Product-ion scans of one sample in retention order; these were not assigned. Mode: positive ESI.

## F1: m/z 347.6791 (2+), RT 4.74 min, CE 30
Tall, >20%: 70.066,84.045,110.072,130.049,136.062,147.077,209.140,237.135,318.194,336.205

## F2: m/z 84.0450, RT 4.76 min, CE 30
Tall, >20%: 84.045 | Medium, 5-20%: 56.051 | Short, <5%: 55.055,69.951,71.952

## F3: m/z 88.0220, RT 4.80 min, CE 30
Tall, >20%: 70.066 | Medium, 5-20%: 69.071,72.999 | Short, <5%: 56.051,68.050

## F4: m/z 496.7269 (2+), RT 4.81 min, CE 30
Tall, >20%: 136.076,299.139 | Medium, 5-20%: 129.102,137.080,226.118,477.245 | Short, <5%: 84.081,243.145,297.157,327.131

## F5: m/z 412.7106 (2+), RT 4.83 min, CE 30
Tall, >20%: 136.076,291.166 | Medium, 5-20%: 101.072,129.102,147.112,204.134,265.120,404.254,515.283,661.356

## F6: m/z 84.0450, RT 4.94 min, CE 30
Tall, >20%: 84.045 | Medium, 5-20%: 56.051 | Short, <5%: 55.055,71.953

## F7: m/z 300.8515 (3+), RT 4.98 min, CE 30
Tall, >20%: 86.097,129.102,459.251 | Medium, 5-20%: 84.081,110.072,230.128,322.187,337.688,587.342,674.372

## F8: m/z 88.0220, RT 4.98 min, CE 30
Tall, >20%: 70.066 | Medium, 5-20%: 69.071,72.999 | Short, <5%: 56.051,68.050

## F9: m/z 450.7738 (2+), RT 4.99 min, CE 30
Tall, >20%: 86.097,129.102,199.181,459.250,674.369 | Medium, 5-20%: 69.918,175.119,337.689,394.234,675.381

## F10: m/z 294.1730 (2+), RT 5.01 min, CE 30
Tall, >20%: 70.066,74.061,86.097,120.066,129.102,166.087,231.115,276.134,277.114 | Medium, 5-20%: 84.045

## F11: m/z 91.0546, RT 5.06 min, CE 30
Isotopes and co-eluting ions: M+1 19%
Tall, >20%: 72.082,91.055 | Medium, 5-20%: 70.066,70.955,73.085 | Short, <5%: 58.029,59.031,64.938

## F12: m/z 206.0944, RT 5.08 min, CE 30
Tall, >20%: 146.060,188.070,189.075 | Medium, 5-20%: 144.080,147.063,159.093 | Short, <5%: 132.082,145.084,170.061

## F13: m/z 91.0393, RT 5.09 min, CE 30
Tall, >20%: 72.082 | Medium, 5-20%: 59.031,70.066,73.085 | Short, <5%: 86.098

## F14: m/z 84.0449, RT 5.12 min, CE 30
Tall, >20%: 84.045 | Medium, 5-20%: 56.051 | Short, <5%: 55.055,71.953

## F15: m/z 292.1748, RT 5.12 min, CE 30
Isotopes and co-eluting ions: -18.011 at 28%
Tall, >20%: 109.065,148.042,149.023,193.088 | Medium, 5-20%: 122.063,143.026,146.879,182.182,239.128

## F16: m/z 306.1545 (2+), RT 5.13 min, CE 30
Tall, >20%: 60.045,69.885,84.081,120.081,129.102,166.087 | Medium, 5-20%: 185.081,203.104,216.135,243.123

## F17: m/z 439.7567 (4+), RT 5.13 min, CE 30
Tall, >20%: 129.103,173.129,216.099,670.908 | Medium, 5-20%: 201.122,240.134,618.383,671.402,687.271,966.461

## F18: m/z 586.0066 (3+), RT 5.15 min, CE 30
Tall, >20%: 129.103,173.129 | Medium, 5-20%: 136.061,201.122,240.134,670.891,725.928,726.429,778.442,1146.237

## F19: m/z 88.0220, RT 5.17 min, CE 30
Tall, >20%: 70.066 | Medium, 5-20%: 69.071,72.999 | Short, <5%: 56.051,68.050

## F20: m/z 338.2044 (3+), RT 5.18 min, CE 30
Tall, >20%: 86.097,112.088,175.119,338.206,387.197,409.271,419.747,428.754,474.233 | Medium, 5-20%: 213.649

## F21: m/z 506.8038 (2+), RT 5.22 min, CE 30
Tall, >20%: 136.062,175.120,410.027,477.286,485.794,489.285,497.803,498.297,498.793,506.804

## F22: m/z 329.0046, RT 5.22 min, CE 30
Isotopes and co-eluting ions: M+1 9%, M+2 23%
Tall, >20%: 98.984 | Medium, 5-20%: 174.993 | Short, <5%: 74.061,86.098,176.990

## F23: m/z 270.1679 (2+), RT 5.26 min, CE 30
Tall, >20%: 57.071,69.071,70.066,74.061,97.102,103.040,127.086,207.124,241.659,385.255

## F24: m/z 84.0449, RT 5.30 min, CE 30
Tall, >20%: 84.045 | Medium, 5-20%: 56.051 | Short, <5%: 55.055,56.965,71.953

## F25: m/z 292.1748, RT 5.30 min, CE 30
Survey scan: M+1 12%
Tall, >20%: 70.976,149.023,215.138,232.007

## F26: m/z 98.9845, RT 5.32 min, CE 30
Tall, >20%: 98.984 | Short, <5%: 55.055,56.050,57.034,69.034,70.066,71.050,81.071,83.086

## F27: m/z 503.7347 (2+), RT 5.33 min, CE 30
Tall, >20%: 136.076,299.139 | Medium, 5-20%: 129.102,137.079,226.118 | Short, <5%: 187.091,297.157,300.142,459.230,477.245

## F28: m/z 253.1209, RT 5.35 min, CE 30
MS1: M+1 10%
Tall, >20%: 144.065,208.063 | Medium, 5-20%: 98.060,98.984,166.054,190.053 | Short, <5%: 56.051,71.047,89.060,145.069

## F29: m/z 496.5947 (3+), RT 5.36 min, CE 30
Tall, >20%: 110.072,129.102,186.124,225.099,852.404,853.388,965.464 | Medium, 5-20%: 539.263,667.313,966.461

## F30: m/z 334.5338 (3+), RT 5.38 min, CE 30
Tall, >20%: 86.097,129.102,560.290 | Medium, 5-20%: 71.371,88.076,199.181,216.135,280.650,423.235,561.282

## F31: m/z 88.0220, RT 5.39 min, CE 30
Tall, >20%: 70.066 | Medium, 5-20%: 69.071,72.999 | Short, <5%: 56.051,68.050

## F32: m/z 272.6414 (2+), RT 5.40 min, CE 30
Tall, >20%: 69.832,84.081,119.049,120.081,129.102,136.076 | Medium, 5-20%: 137.080,147.044,166.087,381.213

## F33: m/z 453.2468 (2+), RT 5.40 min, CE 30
Tall, >20%: 84.081,129.102,575.315,674.384 | Medium, 5-20%: 70.066,215.087,232.111,504.279,545.335,675.380

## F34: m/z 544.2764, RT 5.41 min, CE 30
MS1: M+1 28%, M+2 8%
Tall, >20%: 129.102 | Medium, 5-20%: 84.082,136.076,275.140,292.167 | Short, <5%: 130.106,247.145,253.118,379.195,381.211

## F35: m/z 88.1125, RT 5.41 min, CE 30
Tall, >20%: 70.066 | Medium, 5-20%: 72.999 | Short, <5%: 56.051,68.050,71.069,72.045

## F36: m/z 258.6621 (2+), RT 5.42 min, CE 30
Tall, >20%: 120.081,235.659,258.661,369.253 | Medium, 5-20%: 166.087,227.147,250.150,306.217,334.214,351.237

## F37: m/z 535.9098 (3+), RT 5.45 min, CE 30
Tall, >20%: 133.061,188.075,201.122,233.096,299.065,613.771,869.380 | Medium, 5-20%: 203.051,208.762,1603.910

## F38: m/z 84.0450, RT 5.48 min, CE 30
Tall, >20%: 84.045 | Medium, 5-20%: 56.051 | Short, <5%: 55.055,71.953

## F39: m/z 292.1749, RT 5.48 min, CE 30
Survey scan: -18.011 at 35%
Tall, >20%: 136.076,148.043,149.023,182.082,247.109 | Medium, 5-20%: 71.068,84.045,165.054,215.102

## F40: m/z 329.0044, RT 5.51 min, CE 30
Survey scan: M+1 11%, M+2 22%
Tall, >20%: 98.984 | Medium, 5-20%: 174.992,176.990 | Short, <5%: 72.082,213.088

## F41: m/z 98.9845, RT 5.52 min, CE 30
Tall, >20%: 98.984 | Short, <5%: 53.040,55.055,70.066,71.050,72.045,81.071,82.030,83.086

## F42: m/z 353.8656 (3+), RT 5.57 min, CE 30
Tall, >20%: 86.097,110.072,120.081,136.076,166.087,233.130,303.700,317.699,433.759,434.266

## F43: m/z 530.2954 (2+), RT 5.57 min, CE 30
Tall, >20%: 86.097,233.130,425.249,456.759,457.267,530.302,617.367 | Medium, 5-20%: 261.126,433.761,521.789

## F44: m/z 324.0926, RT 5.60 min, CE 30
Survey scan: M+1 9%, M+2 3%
Tall, >20%: 61.012,189.038 | Medium, 5-20%: 103.021,136.063,188.043,324.096 | Short, <5%: 113.041,161.044,190.043,238.076

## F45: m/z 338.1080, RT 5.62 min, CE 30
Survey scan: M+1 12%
Tall, >20%: 61.012,203.054 | Medium, 5-20%: 75.027,103.021,127.057,136.062,175.059,202.059 | Short, <5%: 204.057,338.107

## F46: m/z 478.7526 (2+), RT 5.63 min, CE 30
Tall, >20%: 72.082,104.053,304.167,339.704,470.272,607.334,608.331,706.394 | Medium, 5-20%: 290.173,678.408

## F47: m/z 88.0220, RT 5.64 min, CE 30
Tall, >20%: 70.066 | Medium, 5-20%: 69.071,72.999 | Short, <5%: 56.051

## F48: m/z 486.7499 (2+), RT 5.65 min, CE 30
Tall, >20%: 72.082,102.055,173.092,267.101,339.705,353.704,470.276,607.334,678.403,706.400

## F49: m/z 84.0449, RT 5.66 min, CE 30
Tall, >20%: 56.051,84.045 | Short, <5%: 55.055,71.952

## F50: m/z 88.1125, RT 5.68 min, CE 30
Tall, >20%: 70.066 | Medium, 5-20%: 72.999 | Short, <5%: 56.051,68.050,69.071,72.045

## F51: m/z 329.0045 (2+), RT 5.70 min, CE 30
Tall, >20%: 98.984 | Medium, 5-20%: 72.082,174.993,176.990 | Short, <5%: 70.473,102.056,136.062

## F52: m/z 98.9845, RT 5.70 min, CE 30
Tall, >20%: 98.984 | Short, <5%: 55.055,70.066,71.050,72.916,81.071,82.030,83.086,88.024,91.909

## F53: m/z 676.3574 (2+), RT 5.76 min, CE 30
Tall, >20%: 186.124,214.118 | Medium, 5-20%: 141.103,169.097,327.203,823.378,911.484,1025.535,1026.519,1138.597

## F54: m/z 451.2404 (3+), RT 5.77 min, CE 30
Tall, >20%: 129.102,141.103,169.097,186.124,214.118 | Medium, 5-20%: 110.072,127.087,203.139,468.737,823.371

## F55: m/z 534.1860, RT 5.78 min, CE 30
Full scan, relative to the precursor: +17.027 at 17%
Tall, >20%: 70.066,185.092,190.052,213.087,230.114 | Medium, 5-20%: 69.891,98.061,133.062,310.104,345.143

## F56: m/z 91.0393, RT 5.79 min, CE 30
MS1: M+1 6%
Tall, >20%: 72.082 | Medium, 5-20%: 59.031,70.066,73.046 | Short, <5%: 74.994,77.041

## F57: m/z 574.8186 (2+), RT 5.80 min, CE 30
Tall, >20%: 84.082,86.097,129.102,213.087,314.136,332.144 | Medium, 5-20%: 136.076,217.082,242.184,907.444

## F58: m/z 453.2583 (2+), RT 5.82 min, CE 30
Tall, >20%: 120.081,129.102,191.118,226.154 | Medium, 5-20%: 70.066,74.061,121.085,345.211,414.232,561.307

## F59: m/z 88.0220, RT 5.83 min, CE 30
Tall, >20%: 70.066 | Medium, 5-20%: 72.999 | Short, <5%: 56.051,68.050,69.071

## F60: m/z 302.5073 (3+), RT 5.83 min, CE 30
Tall, >20%: 120.081,129.102,226.156 | Medium, 5-20%: 69.793,70.066,72.082,74.061,84.081,86.097,345.217

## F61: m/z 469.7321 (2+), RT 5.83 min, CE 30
Tall, >20%: 120.081,129.102,165.102,295.092 | Medium, 5-20%: 86.097,121.085,216.134,276.134,413.250,532.230

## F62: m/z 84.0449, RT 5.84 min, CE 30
Tall, >20%: 84.045 | Medium, 5-20%: 56.051 | Short, <5%: 55.055,71.953

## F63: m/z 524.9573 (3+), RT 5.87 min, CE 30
Tall, >20%: 129.103,152.056,187.145,903.486,1032.524 | Medium, 5-20%: 303.214,560.312,580.822,679.880,689.360

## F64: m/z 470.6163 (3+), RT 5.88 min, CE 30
Tall, >20%: 120.081,129.102,136.076,157.134,165.054,182.081,185.128,269.112 | Medium, 5-20%: 187.144,268.168

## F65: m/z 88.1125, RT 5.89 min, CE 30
Tall, >20%: 70.066 | Medium, 5-20%: 72.999 | Short, <5%: 56.051,68.050,69.071,71.069,72.045

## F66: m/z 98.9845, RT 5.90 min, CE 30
Tall, >20%: 98.984 | Short, <5%: 55.055,70.066,71.050,72.915,80.058,81.071,82.030,83.086,90.863

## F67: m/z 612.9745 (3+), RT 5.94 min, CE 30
Tall, >20%: 129.103,136.077,216.135,239.149 | Medium, 5-20%: 152.055,240.134,279.096,293.060,549.930,1465.891

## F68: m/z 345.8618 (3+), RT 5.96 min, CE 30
Tall, >20%: 86.097,110.072,129.102,354.185,570.307,707.378 | Medium, 5-20%: 84.081,120.081,354.691,708.353

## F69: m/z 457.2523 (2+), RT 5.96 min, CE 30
Tall, >20%: 86.097,129.102,183.114,201.122,226.119,298.140,315.169 | Medium, 5-20%: 70.066,443.262,572.302

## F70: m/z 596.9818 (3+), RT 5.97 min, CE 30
Tall, >20%: 129.103,136.061,187.145,688.863,788.397,905.424,1119.585,1248.613 | Medium, 5-20%: 624.807,739.375

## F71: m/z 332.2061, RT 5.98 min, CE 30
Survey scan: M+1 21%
Tall, >20%: 72.916,98.984,116.071,125.029,140.983,194.118,252.958

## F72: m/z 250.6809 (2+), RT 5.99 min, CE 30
Tall, >20%: 86.097,98.984,169.086,175.120,187.095,274.187,387.270 | Medium, 5-20%: 109.066,199.181,215.093

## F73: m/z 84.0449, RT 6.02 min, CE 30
Tall, >20%: 84.045 | Medium, 5-20%: 56.051 | Short, <5%: 55.055,56.966

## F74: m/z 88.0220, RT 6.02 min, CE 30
Tall, >20%: 70.066 | Medium, 5-20%: 69.071,72.999 | Short, <5%: 56.051,68.050,71.014

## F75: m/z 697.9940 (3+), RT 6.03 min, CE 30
Tall, >20%: 157.096,209.103,266.126,409.192,606.340,663.357,734.424,762.420,824.380,1413.621

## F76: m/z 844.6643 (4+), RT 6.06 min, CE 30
Tall, >20%: 243.134,249.158,953.459,953.792,1007.504,1007.804,1008.141,1045.521,1045.841,1129.024

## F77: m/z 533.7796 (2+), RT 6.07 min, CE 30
Tall, >20%: 84.082,136.076,165.055,182.082 | Medium, 5-20%: 74.061,87.056,129.102,216.099,262.072,542.333

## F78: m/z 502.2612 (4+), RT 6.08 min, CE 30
Tall, >20%: 168.272,173.128,186.124,318.695,534.269,534.766,1013.078,1974.356 | Medium, 5-20%: 189.465,232.827

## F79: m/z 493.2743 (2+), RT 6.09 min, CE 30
Tall, >20%: 86.097,215.138,427.730,428.225,436.730,437.233,493.272,726.395 | Medium, 5-20%: 70.066,197.127

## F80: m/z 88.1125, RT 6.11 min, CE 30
Tall, >20%: 70.066 | Medium, 5-20%: 72.999 | Short, <5%: 56.051,68.050,69.071,72.045

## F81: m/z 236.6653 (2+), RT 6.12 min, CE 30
Tall, >20%: 86.097,246.157,359.238 | Medium, 5-20%: 69.071,87.100,211.119,360.242 | Short, <5%: 247.160,271.175,288.201

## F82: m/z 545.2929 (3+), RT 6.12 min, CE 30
Tall, >20%: 129.103,132.102,158.061,159.091,170.059,233.150,270.162,298.154,692.374,692.858

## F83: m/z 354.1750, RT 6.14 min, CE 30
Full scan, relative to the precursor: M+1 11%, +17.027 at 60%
Tall, >20%: 160.060 | Medium, 5-20%: 114.055 | Short, <5%: 89.060,142.050,161.064

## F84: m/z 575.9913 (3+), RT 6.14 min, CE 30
Tall, >20%: 133.060,571.815,628.362,684.899,685.414,685.906 | Medium, 5-20%: 129.102,199.181,570.849,628.870

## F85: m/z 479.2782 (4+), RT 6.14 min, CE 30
Tall, >20%: 149.023,359.193,398.585,404.268,441.274,463.232,464.958,489.315,563.343,619.888

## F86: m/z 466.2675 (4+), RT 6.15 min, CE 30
Tall, >20%: 129.103,130.087,672.888,695.890 | Medium, 5-20%: 147.113,478.930,573.328,673.387,687.390,696.401

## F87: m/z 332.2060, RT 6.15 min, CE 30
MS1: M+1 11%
Tall, >20%: 88.076,98.984,180.837 | Medium, 5-20%: 58.917

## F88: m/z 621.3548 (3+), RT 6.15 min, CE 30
Tall, >20%: 129.103,621.355,695.893,696.395,731.919,759.926,760.447,795.460,795.948 | Medium, 5-20%: 796.464

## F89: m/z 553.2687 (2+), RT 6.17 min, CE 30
Tall, >20%: 86.097,129.102,136.076,249.158 | Medium, 5-20%: 84.082,226.118,243.145,277.156,622.296,640.302

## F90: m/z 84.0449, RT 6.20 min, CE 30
Tall, >20%: 56.050,84.045 | Short, <5%: 55.055,71.953

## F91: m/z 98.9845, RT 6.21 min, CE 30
Tall, >20%: 98.984 | Short, <5%: 54.914,55.055,56.051,70.066,71.050,81.071,82.029,83.086,88.028

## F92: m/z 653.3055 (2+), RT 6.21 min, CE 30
Tall, >20%: 102.055,148.061,245.076,263.089,686.368,815.412,916.463,944.456,945.474,1015.539

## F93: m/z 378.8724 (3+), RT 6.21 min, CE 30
Tall, >20%: 86.097,136.076,326.163,753.416 | Medium, 5-20%: 129.102,159.093,182.082,231.098,793.679,1108.476

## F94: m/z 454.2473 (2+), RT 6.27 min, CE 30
Tall, >20%: 86.097,129.102,136.076,249.159,315.128 | Medium, 5-20%: 84.081,204.135,244.093,278.113,631.339

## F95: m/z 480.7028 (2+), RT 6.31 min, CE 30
Tall, >20%: 84.082,86.097,120.081,129.102,136.076,249.162 | Medium, 5-20%: 70.657,204.134,304.087,559.244

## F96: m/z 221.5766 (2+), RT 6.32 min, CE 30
Tall, >20%: 84.045,130.051,148.051,295.092 | Medium, 5-20%: 69.548,102.055,120.045,148.553,161.097,313.102

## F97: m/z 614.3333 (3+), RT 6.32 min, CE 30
Tall, >20%: 571.820,684.899,685.406,685.897 | Medium, 5-20%: 231.061,570.849,628.362,676.396,733.443,783.472

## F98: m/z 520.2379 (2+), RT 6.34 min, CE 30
Tall, >20%: 84.081,86.097,129.102,136.076,177.086 | Medium, 5-20%: 90.056,159.077,226.118,462.166,733.273

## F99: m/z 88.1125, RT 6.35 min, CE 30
Tall, >20%: 70.066 | Medium, 5-20%: 72.999 | Short, <5%: 56.051,68.050,69.071,72.045

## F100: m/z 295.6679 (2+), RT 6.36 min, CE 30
Tall, >20%: 86.097,120.045,129.102,176.056 | Medium, 5-20%: 84.081,121.048,186.124,236.879,313.104,477.247

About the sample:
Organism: Homo sapiens
Acquired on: Agilent 6545 QTOF
Preparation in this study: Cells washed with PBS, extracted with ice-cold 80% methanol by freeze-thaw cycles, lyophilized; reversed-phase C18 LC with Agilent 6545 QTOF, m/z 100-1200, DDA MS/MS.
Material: breast cancer cells
Strain: MDA-MB-231
Extract: 80% methanol
Genotype: KDM2B knockdown (shKDM2B)
Sample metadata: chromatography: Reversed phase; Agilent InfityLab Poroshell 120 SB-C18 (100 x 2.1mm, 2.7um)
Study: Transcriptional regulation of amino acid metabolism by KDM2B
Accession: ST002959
